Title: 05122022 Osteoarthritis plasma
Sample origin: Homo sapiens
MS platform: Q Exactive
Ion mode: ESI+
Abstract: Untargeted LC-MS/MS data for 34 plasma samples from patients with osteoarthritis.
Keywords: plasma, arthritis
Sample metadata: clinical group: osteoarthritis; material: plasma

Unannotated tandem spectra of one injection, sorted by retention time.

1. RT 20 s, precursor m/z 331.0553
56.965 [14] / 109.991 [1] / 125.107 [4] / 128.002 [2] / 130.018 [2] /
142.018 [3] / 144.033 [2] / 146.013 [3] / 155.049 [2] / 156.033 [2] /
162.007 [2] / 164.023 [4] / 169.065 [2] / 172.028 [2] / 179.050 [2] /
181.065 [8] / 183.045 [1] / 187.076 [1] / 197.060 [2] / 199.039 [1] /
199.075 [11] / 200.024 [3] / 201.055 [3] / 207.044 [2] / 213.055 [2] /
217.085 [4] / 223.039 [1] / 225.055 [34] / 231.066 [3] / 243.066 [21] /
251.034 [5] / 261.076 [3] / 269.045 [18] / 287.055 [39] / 305.066 [9] /
331.053 [100]

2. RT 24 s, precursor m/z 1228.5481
62.924 [2] / 68.055 [1] / 148.039 [4] / 181.157 [2] / 192.053 [11] /
233.056 [86] / 234.060 [2] / 293.169 [2] / 318.956 [2] / 360.968 [100] /
361.971 [2] / 441.284 [2] / 1090.988 [2] / 1128.792 [2]

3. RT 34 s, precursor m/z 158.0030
60.987 [3] / 67.907 [1] / 78.997 [28] / 97.008 [46] / 106.992 [100] /
118.987 [2] / 120.024 [2] / 125.003 [93] / 127.007 [1] / 129.979 [2] /
130.008 [3] / 148.018 [2] / 158.003 [3]

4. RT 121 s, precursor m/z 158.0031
50.032 [1] / 60.987 [2] / 78.997 [26] / 97.008 [46] / 106.992 [98] /
125.003 [100] / 128.831 [1] / 130.008 [4] / 148.017 [2] / 153.094 [1] /
158.003 [3]

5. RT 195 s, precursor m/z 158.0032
74.096 [1] / 78.997 [22] / 97.008 [43] / 102.091 [1] / 106.992 [100] /
125.003 [84] / 129.979 [2] / 130.008 [4] / 158.004 [2]

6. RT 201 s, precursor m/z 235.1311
109.859 [5] / 179.071 [29] / 180.111 [5] / 235.131 [100]

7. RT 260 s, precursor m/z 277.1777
84.926 [7] / 136.828 [6] / 149.023 [16] / 189.040 [6] / 197.173 [6] /
277.177 [100]

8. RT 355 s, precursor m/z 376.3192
65.010 [4] / 77.941 [6] / 313.950 [15] / 313.983 [5] / 376.319 [100]

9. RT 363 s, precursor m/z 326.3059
62.061 [100] / 123.042 [12] / 326.308 [17]

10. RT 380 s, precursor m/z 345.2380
62.982 [59] / 66.919 [2] / 104.992 [4] / 112.100 [5] / 123.042 [12] /
137.057 [4] / 143.910 [3] / 197.078 [6] / 271.116 [4] / 302.019 [3] /
345.238 [100]
